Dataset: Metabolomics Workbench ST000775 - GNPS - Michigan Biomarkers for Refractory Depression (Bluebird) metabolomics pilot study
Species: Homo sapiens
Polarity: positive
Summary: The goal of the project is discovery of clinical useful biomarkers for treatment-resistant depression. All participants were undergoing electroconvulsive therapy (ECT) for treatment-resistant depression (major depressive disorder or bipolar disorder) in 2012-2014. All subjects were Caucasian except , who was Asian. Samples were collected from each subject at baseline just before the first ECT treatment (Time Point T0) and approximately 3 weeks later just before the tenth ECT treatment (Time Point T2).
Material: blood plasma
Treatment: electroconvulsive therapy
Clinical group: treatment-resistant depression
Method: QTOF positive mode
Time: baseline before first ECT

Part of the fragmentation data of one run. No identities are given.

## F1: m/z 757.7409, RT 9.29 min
83.0877,"3"  100.1136,"40"  337.2409,"7"  338.2444,"5"  696.5786,"1"  697.5845,"22"  757.7400,"100"

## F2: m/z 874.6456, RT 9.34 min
217.0185,"50"  680.6196,"100"  874.6492,"87"

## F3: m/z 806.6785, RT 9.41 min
88.0775,"1"  184.0744,"7"  285.2385,"2"  495.4369,"47"  502.4918,"2"  523.4546,"4"  523.4745,"7"  533.4006,"2"  533.4273,"2"  547.4702,"1"  549.4815,"2"  575.5013,"7"  577.5163,"12"  577.5652,"2"  603.5312,"2"  623.4970,"2"  702.5969,"2"  746.4787,"2"  747.4960,"4"  771.6314,"2"  789.6573,"9"  806.6776,"100"

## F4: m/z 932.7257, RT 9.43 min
59.0639,"1"  275.1934,"1"  293.2237,"1"  337.2847,"2"  339.2916,"2"  587.4487,"2"  587.4883,"3"  611.4630,"2"  613.4720,"3"  619.4637,"2"  621.4835,"26"  623.5018,"16"  625.5044,"3"  625.5338,"2"  631.4841,"2"  635.4625,"2"  649.4799,"2"  757.6602,"1"  915.6201,"2"  915.6922,"11"  915.7451,"1"  932.7299,"100"

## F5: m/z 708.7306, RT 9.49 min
59.0626,"16"  147.1178,"1"  161.1342,"1"  215.1772,"2"  282.3211,"1"  313.2711,"3"  313.2942,"1"  367.3348,"4"  369.3516,"23"  435.3819,"4"  435.4192,"1"  463.4065,"1"  593.5236,"6"  650.6741,"8"  673.5757,"7"  673.6060,"5"  673.6530,"1"  690.7067,"3"  691.4803,"1"  691.5768,"2"  691.6165,"1"  708.7294,"100"

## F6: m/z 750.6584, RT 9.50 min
451.3652,"5"  453.3932,"11"  465.3988,"2"  477.3880,"6"  479.4137,"5"  491.4098,"8"  493.4275,"5"  505.4277,"2"  507.4369,"3"  519.4330,"3"  522.5144,"2"  533.4633,"2"  535.4653,"4"  547.4766,"3"  549.4835,"12"  561.4952,"4"  575.4976,"5"  633.6726,"2"  651.6547,"2"  651.6855,"5"  732.7359,"2"  750.6500,"100"

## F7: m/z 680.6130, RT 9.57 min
369.3490,"5"  439.2056,"2"  495.2622,"8"  551.3132,"3"  551.3298,"5"  607.3829,"12"  663.4458,"44"  663.5934,"2"  680.6154,"100"

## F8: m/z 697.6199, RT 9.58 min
59.0623,"12"  369.3424,"3"  400.3789,"1"  580.5067,"1"  580.5399,"3"  582.5422,"10"  662.6266,"4"  680.5192,"1"  680.5452,"3"  695.3783,"2"  697.6213,"100"

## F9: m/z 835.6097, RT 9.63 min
88.0776,"7"  521.4608,"12"  522.4585,"17"  523.4686,"16"  524.4714,"25"  547.4662,"9"  548.4752,"23"  549.4854,"30"  550.4868,"51"  562.4475,"3"  575.5016,"17"  576.5073,"41"  577.4969,"4"  577.5226,"6"  578.5202,"17"  603.5283,"14"  604.5345,"35"  652.5853,"6"  715.4488,"13"  776.5805,"8"  818.6998,"16"  835.6177,"100"

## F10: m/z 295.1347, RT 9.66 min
116.9684,"58"  134.9779,"7"  195.0364,"100"  196.0403,"6"  237.0830,"99"  295.1340,"4"

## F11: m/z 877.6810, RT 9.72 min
59.0632,"2"  563.4885,"1"  577.5217,"5"  578.5134,"4"  604.5397,"2"  621.4935,"1"  795.6451,"36"  795.7030,"1"  817.5289,"2"  818.5259,"2"  819.6509,"1"  860.7405,"3"  872.6686,"2"  872.7122,"3"  877.6866,"100"

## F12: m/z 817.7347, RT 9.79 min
517.4218,"20"  518.4258,"32"  519.4395,"38"  520.4431,"62"  521.4532,"62"  522.4584,"100"  543.4363,"23"  544.4406,"41"  545.4551,"28"  546.4565,"58"  548.4733,"21"  571.4688,"22"  572.4722,"53"  573.4833,"20"  574.4883,"49"  576.5001,"22"  599.4996,"13"  600.5051,"40"  601.5170,"14"  602.5190,"45"  782.6705,"15"  800.6795,"67"

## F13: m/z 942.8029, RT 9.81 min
201.1611,"5"  203.1777,"5"  267.2123,"5"  269.2262,"6"  285.2169,"5"  335.2558,"5"  337.2729,"21"  595.4715,"7"  597.4831,"77"  621.4852,"100"  623.4973,"91"  645.4871,"33"  647.5024,"33"  925.7210,"54"

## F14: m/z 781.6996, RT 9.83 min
59.0634,"13"  481.4192,"1"  507.4353,"1"  564.5037,"1"  578.5241,"2"  579.5328,"2"  580.5252,"2"  598.4720,"1"  721.4771,"1"  722.4717,"1"  746.6290,"1"  746.6556,"1"  764.6216,"1"  771.6546,"3"  779.1895,"1"  781.6968,"100"

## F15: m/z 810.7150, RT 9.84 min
59.0625,"7"  88.0772,"16"  184.0736,"47"  493.4316,"5"  495.4449,"7"  523.4695,"100"  537.4495,"13"  549.4848,"16"  551.4989,"87"  568.4453,"4"  579.5309,"26"  793.6756,"13"  808.0936,"5"

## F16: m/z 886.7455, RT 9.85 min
313.2723,"4"  575.4990,"100"  577.5139,"88"  587.4617,"3"  603.5280,"3"  613.4765,"9"  851.7060,"6"  869.7158,"38"  886.7405,"65"

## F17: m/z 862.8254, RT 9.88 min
88.0770,"4"  547.4697,"5"  549.4843,"20"  575.5015,"100"  577.5156,"20"  589.4784,"4"  603.5319,"19"  845.7131,"6"

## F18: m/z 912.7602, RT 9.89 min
339.2888,"3"  575.4999,"4"  577.5157,"5"  599.5013,"4"  601.5156,"100"  603.5313,"74"  613.4786,"10"  615.4969,"4"  625.5145,"4"  877.7182,"5"  895.7341,"35"  912.7581,"69"

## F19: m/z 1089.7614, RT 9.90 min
116.9673,"3"  195.0358,"54"  237.0808,"2"  925.6867,"2"  1029.6750,"2"  1089.7599,"100"

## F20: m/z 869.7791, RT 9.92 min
259.2045,"6"  261.2220,"7"  337.2718,"7"  547.4692,"32"  548.4733,"50"  569.4514,"6"  570.4557,"11"  571.4694,"32"  572.4719,"58"  573.4841,"47"  574.4874,"90"  575.5006,"30"  576.5025,"59"  595.4695,"25"  596.4726,"53"  597.4829,"25"  598.4867,"51"  600.5029,"17"  624.5012,"12"  834.7014,"13"  852.7097,"100"  866.9487,"7"

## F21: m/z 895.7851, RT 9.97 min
287.2379,"5"  337.2743,"9"  338.2777,"5"  547.4688,"8"  548.4739,"11"  573.4877,"42"  574.4908,"71"  576.5074,"6"  595.4708,"12"  596.4734,"24"  597.4874,"48"  598.4906,"92"  599.5034,"39"  600.5052,"76"  601.5197,"11"  602.5208,"24"  623.5022,"13"  624.5047,"30"  650.5199,"9"  860.7131,"12"  878.7290,"100"  892.8880,"8"

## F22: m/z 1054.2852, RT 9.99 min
184.0739,"3"  195.0338,"1"  207.0312,"1"  221.0850,"3"  253.0912,"4"  254.0904,"1"  266.9933,"1"  281.0506,"4"  295.1086,"1"  341.0186,"1"  355.0710,"12"  369.1217,"1"  415.0387,"1"  429.0851,"6"  503.1070,"6"  577.1357,"2"  623.4977,"1"  797.6747,"2"  849.6656,"1"  849.7153,"1"  1037.2671,"3"  1054.2916,"100"

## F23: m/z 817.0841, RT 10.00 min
184.0734,"38"  205.1561,"14"  233.1886,"11"  250.2529,"11"  516.5067,"26"  517.4206,"18"  517.5118,"18"  521.4575,"10"  534.5167,"23"  543.4418,"32"  545.4350,"10"  545.4617,"13"  549.4669,"14"  549.4927,"29"  575.4946,"26"  576.4858,"10"  577.5157,"100"  578.5026,"12"  603.5336,"10"  758.5745,"16"  781.6754,"11"  798.7817,"24"

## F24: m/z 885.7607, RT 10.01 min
59.0639,"26"  868.7169,"1"  882.9118,"3"  885.7490,"100"

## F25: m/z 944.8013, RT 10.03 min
203.1799,"6"  269.2268,"6"  287.2376,"6"  337.2728,"14"  339.2895,"8"  597.4825,"12"  599.5010,"59"  621.4872,"5"  623.5009,"100"  625.5151,"35"  645.4805,"14"  647.4994,"25"  649.5162,"11"  671.4935,"4"  927.7361,"40"  941.7413,"4"

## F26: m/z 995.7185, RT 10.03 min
116.9685,"5"  195.0360,"100"  647.4998,"4"  648.5031,"6"  649.5136,"13"  650.5219,"27"  674.5190,"4"  696.4973,"3"  849.6844,"4"  875.7128,"6"  935.7079,"3"  978.7457,"5"

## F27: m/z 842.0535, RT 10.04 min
184.0680,"27"  217.0215,"15"  507.4450,"18"  509.4580,"59"  519.4419,"26"  521.4441,"37"  533.4579,"41"  535.4652,"50"  542.5156,"40"  547.4706,"53"  547.4880,"28"  553.5084,"57"  561.4871,"100"  571.5042,"14"  575.4907,"17"  580.5481,"24"  589.5057,"14"  589.5320,"22"  670.2653,"15"  743.0160,"23"  784.5741,"16"  824.8011,"25"

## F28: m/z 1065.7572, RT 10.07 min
116.9668,"3"  134.9772,"2"  195.0358,"58"  237.0848,"12"  238.0837,"4"  849.7310,"3"  875.6951,"4"  876.7137,"8"  901.7081,"14"  901.7598,"5"  902.6832,"3"  925.7150,"2"  1048.6332,"3"  1048.7383,"3"  1065.7615,"100"

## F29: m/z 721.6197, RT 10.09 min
59.0634,"12"  151.0741,"1"  151.0867,"1"  165.0884,"1"  184.0706,"2"  288.2355,"2"  369.3452,"4"  402.8152,"1"  417.3696,"2"  418.3737,"2"  451.2207,"2"  564.4492,"1"  580.5292,"4"  580.5684,"1"  606.5092,"2"  639.4639,"5"  639.5231,"2"  647.6807,"2"  704.5976,"15"  704.6266,"7"  719.2726,"1"  721.6167,"100"

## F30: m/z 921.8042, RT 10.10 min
311.2372,"7"  337.2735,"6"  573.4863,"12"  574.4885,"20"  575.5001,"67"  576.5045,"100"  599.5007,"27"  600.5036,"44"  601.5148,"18"  602.5206,"31"  621.4825,"12"  622.4890,"24"  623.4999,"19"  624.5041,"40"  625.5128,"9"  626.5203,"18"  647.4987,"12"  648.5031,"30"  649.5138,"7"  650.5198,"16"  904.7421,"60"  918.8079,"7"

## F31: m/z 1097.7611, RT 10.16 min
116.9680,"5"  195.0353,"100"  902.7159,"3"  903.7289,"29"  1097.7666,"100"

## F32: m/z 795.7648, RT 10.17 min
494.4269,"4"  495.4395,"33"  496.4430,"53"  521.4543,"55"  522.4580,"100"  523.4696,"26"  524.4731,"49"  549.4855,"32"  550.4892,"69"  551.5007,"7"  552.5043,"16"  577.5159,"16"  578.5198,"44"  778.6923,"4"

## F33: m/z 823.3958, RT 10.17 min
521.4520,"13"  522.4562,"34"  523.4642,"58"  524.4700,"59"  525.4770,"55"  526.4780,"31"  547.4665,"22"  548.4727,"58"  549.4780,"100"  550.4836,"86"  551.4918,"61"  552.4951,"36"  575.4981,"14"  576.5024,"42"  577.5077,"74"  578.5117,"51"  579.5222,"14"  580.5302,"6"  603.5349,"4"  605.5339,"7"  606.5398,"5"  806.7170,"6"

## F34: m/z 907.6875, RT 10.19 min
825.6847,"100"  907.6808,"19"

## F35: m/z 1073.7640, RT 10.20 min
116.9697,"5"  195.0367,"100"  879.7245,"12"  1073.7563,"90"

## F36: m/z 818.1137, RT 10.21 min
184.0717,"7"  184.0845,"10"  252.2692,"25"  509.4453,"20"  509.4649,"8"  516.5171,"11"  518.5209,"100"  518.5549,"8"  519.4307,"21"  520.5450,"18"  521.4491,"9"  521.4669,"6"  523.4731,"29"  537.4911,"19"  545.4562,"14"  546.5505,"9"  547.4507,"11"  547.4695,"13"  549.4655,"14"  573.4787,"6"  800.7740,"79"  801.6702,"11"

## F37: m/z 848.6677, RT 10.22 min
263.2366,"4"  264.2401,"4"  547.4697,"15"  548.4727,"41"  549.4796,"69"  550.4871,"91"  551.4902,"88"  552.5046,"6"  553.5071,"6"  573.4855,"30"  574.4880,"85"  575.4920,"100"  576.5026,"78"  577.5062,"82"  578.5179,"5"  579.5215,"5"  601.5167,"8"  602.5197,"32"  603.5236,"40"  813.7186,"7"  831.7292,"34"  846.0345,"7"

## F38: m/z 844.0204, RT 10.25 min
184.0752,"51"  252.2600,"40"  544.5399,"100"  544.5816,"32"  546.5547,"32"  546.5952,"11"  547.4699,"27"  571.4584,"33"  573.4839,"25"  575.5226,"22"  577.5389,"41"  579.5519,"22"  586.4695,"22"  598.4877,"6"  601.5333,"17"  826.7252,"26"  826.7719,"46"  826.8185,"13"  827.7177,"20"  841.0238,"20"

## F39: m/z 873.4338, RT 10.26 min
245.2263,"3"  261.2217,"5"  263.2371,"10"  264.2408,"4"  313.2741,"5"  337.2734,"4"  573.4838,"47"  574.4869,"42"  575.4968,"100"  576.5003,"72"  577.5143,"24"  578.5178,"24"  599.4975,"84"  600.5015,"67"  601.5151,"36"  602.5173,"37"  838.7309,"11"  855.7370,"22"  856.7380,"64"  870.9695,"5"

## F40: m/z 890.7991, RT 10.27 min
575.4949,"5"  577.5131,"21"  579.5323,"100"  603.5281,"7"  873.7483,"21"

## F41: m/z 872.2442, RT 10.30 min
239.2391,"4"  245.2293,"4"  261.2234,"10"  263.2393,"10"  313.2757,"8"  337.2758,"5"  339.2916,"5"  549.4880,"6"  573.4860,"63"  575.5006,"100"  577.5162,"58"  599.5004,"93"  601.5162,"43"  603.5322,"5"  837.7311,"14"  855.7394,"74"  869.9702,"7"

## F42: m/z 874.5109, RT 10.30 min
261.2229,"4"  262.2258,"4"  263.2376,"5"  264.2416,"4"  313.2750,"4"  314.2782,"3"  573.4872,"15"  574.4902,"40"  575.4981,"71"  576.5046,"100"  577.5090,"90"  578.5212,"38"  579.5247,"34"  599.5024,"32"  600.5060,"87"  601.5089,"83"  602.5215,"19"  603.5251,"19"  839.7372,"11"  856.7460,"12"  857.7474,"70"  871.9672,"6"

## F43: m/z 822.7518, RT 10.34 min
211.2062,"4"  239.2372,"6"  265.2526,"5"  313.2742,"4"  521.4538,"5"  523.4666,"81"  547.7309,"4"  549.4818,"100"  550.4713,"4"  550.8205,"4"  551.0208,"10"  551.3771,"3"  551.4977,"48"  577.5125,"77"  805.7221,"9"  820.1149,"5"  822.7444,"38"

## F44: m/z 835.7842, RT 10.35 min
313.2739,"5"  535.4667,"23"  536.4738,"38"  537.4845,"44"  538.4890,"76"  547.4733,"5"  548.4744,"8"  549.4842,"13"  550.4874,"25"  552.5049,"5"  561.4863,"49"  562.4888,"100"  563.4999,"21"  564.5041,"37"  575.5000,"39"  576.5046,"79"  577.5139,"23"  578.5201,"43"  589.5151,"6"  590.5195,"13"  818.7260,"6"  833.0743,"4"

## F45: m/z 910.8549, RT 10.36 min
203.1804,"5"  262.2515,"5"  269.2264,"5"  287.2353,"7"  313.2548,"5"  563.4968,"48"  565.5161,"15"  577.5152,"8"  589.5167,"100"  591.5301,"18"  611.4987,"22"  612.6027,"7"  613.5152,"19"  623.4967,"29"  625.5187,"16"  630.6169,"13"  637.5143,"12"  651.5264,"5"  828.7073,"59"  892.8408,"44"  893.7515,"43"  903.7432,"10"

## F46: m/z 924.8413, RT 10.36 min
289.2533,"5"  313.2665,"7"  315.2701,"8"  339.2882,"6"  575.5019,"58"  577.5151,"29"  578.5216,"32"  579.5233,"29"  599.5014,"13"  601.5164,"64"  603.5326,"17"  623.4983,"5"  624.5020,"8"  625.5159,"89"  627.5321,"82"  629.5464,"10"  650.5186,"9"  651.5305,"65"  653.5459,"14"  889.7593,"13"  907.7683,"100"  921.8292,"7"

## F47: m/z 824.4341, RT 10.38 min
523.4698,"23"  524.4749,"55"  525.4771,"43"  549.4863,"39"  550.4897,"100"  551.4932,"91"  552.5060,"33"  553.5099,"31"  577.5197,"13"  578.5209,"45"  579.5248,"46"  807.7288,"4"

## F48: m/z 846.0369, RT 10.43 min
184.0665,"11"  337.2733,"10"  546.4679,"11"  546.5676,"38"  547.4564,"14"  547.4734,"18"  548.4733,"24"  548.5688,"12"  549.4866,"100"  572.5606,"8"  573.4797,"69"  573.5074,"9"  573.5294,"8"  574.4932,"22"  574.5205,"21"  575.4786,"16"  575.5032,"45"  601.5292,"24"  787.5981,"24"  787.6259,"16"  828.7889,"8"  829.7281,"22"

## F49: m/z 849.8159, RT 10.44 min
239.2375,"5"  263.2372,"5"  313.2734,"5"  548.4736,"4"  549.4839,"55"  550.4865,"72"  551.4986,"54"  552.5015,"69"  575.4980,"78"  576.5013,"100"  577.5144,"43"  578.5167,"61"  603.5320,"10"  604.5352,"24"  814.7332,"4"  832.7422,"13"  847.0449,"6"

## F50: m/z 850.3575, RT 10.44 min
549.4855,"19"  550.4904,"43"  551.4973,"41"  552.5051,"46"  553.5089,"25"  575.5019,"41"  576.5050,"100"  577.5092,"67"  578.5203,"32"  579.5230,"19"  604.5355,"7"  605.5401,"4"  833.7430,"4"

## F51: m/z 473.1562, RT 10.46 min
116.9688,"16"  134.9798,"3"  195.0360,"71"  237.0827,"100"  279.0948,"13"

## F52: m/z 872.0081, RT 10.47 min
537.4828,"48"  549.4815,"14"  551.5065,"34"  572.4818,"13"  572.5609,"29"  572.5924,"27"  573.4904,"29"  574.5004,"58"  574.5965,"14"  575.5025,"100"  576.5142,"30"  577.5321,"29"  598.4838,"27"  598.5944,"25"  599.5037,"82"  600.5098,"15"  600.5875,"21"  601.5104,"37"  854.7169,"21"  854.7463,"15"  854.8551,"13"  855.7635,"38"

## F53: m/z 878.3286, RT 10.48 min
265.2509,"3"  575.4973,"14"  576.5040,"41"  577.5095,"88"  578.5158,"100"  579.5224,"76"  580.5274,"57"  581.5299,"8"  601.5106,"13"  602.5199,"38"  603.5242,"81"  604.5275,"80"  605.5342,"18"  606.5433,"6"  860.7649,"16"  861.7717,"5"

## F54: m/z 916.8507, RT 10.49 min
59.0636,"15"  610.8746,"3"  611.8774,"35"  612.8845,"100"  613.8912,"56"  614.8917,"6"

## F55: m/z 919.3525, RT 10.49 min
612.8854,"8"  613.8898,"70"  614.8928,"100"  615.8991,"10"  919.3492,"89"

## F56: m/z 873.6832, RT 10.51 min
263.2357,"3"  265.2504,"3"  552.5070,"3"  563.4964,"16"  565.5161,"9"  573.4827,"14"  574.4897,"24"  575.4995,"70"  576.5029,"100"  577.5134,"24"  578.5236,"17"  589.5103,"15"  591.5275,"8"  599.4971,"32"  600.5023,"69"  601.5186,"12"  602.5156,"14"  603.5272,"15"  838.7148,"4"  856.7391,"44"

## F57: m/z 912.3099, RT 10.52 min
575.4995,"2"  577.5102,"4"  591.5283,"14"  599.4930,"5"  601.5092,"6"  603.5246,"6"  605.5421,"2"  606.8495,"2"  607.8492,"21"  608.8521,"28"  609.8638,"23"  610.8669,"19"  611.8759,"10"  612.8855,"7"  613.5140,"4"  613.8912,"2"  625.5156,"4"  627.5280,"4"  883.7675,"2"  894.8544,"7"  895.7715,"3"  912.3084,"100"

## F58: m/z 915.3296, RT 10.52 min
59.0631,"2"  609.8641,"5"  610.8708,"50"  611.8769,"54"  612.8834,"33"  613.8872,"13"  614.8882,"2"  915.3263,"100"

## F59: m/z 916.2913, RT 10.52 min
610.8702,"12"  611.8771,"100"  612.8837,"91"  613.8893,"38"  614.8917,"5"

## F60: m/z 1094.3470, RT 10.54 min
116.9656,"3"  195.0349,"82"  237.0824,"16"  238.0837,"3"  955.7501,"5"  955.7855,"4"  1028.8281,"5"  1028.8772,"3"  1058.8784,"3"  1094.3373,"100"

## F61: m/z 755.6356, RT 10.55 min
59.0632,"22"  135.1177,"2"  147.1185,"3"  159.0995,"3"  161.1297,"4"  184.0785,"2"  189.1647,"2"  195.0315,"2"  201.1633,"2"  233.2309,"4"  257.2321,"3"  257.2479,"2"  259.2360,"9"  273.2665,"2"  287.2790,"5"  369.3506,"41"  473.5198,"1"  482.3860,"3"  499.4129,"1"  737.6143,"6"  738.6024,"6"  755.6431,"100"

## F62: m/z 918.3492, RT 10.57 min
612.8851,"7"  613.8898,"89"  614.8957,"9"  918.3470,"100"

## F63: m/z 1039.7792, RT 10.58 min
116.9691,"5"  195.0362,"77"  578.5239,"4"  845.7002,"4"  851.7704,"3"  856.7444,"5"  857.7245,"4"  877.8029,"6"  881.7173,"3"  881.7551,"20"  957.7394,"3"  986.7462,"3"  1004.8026,"3"  1039.7734,"100"
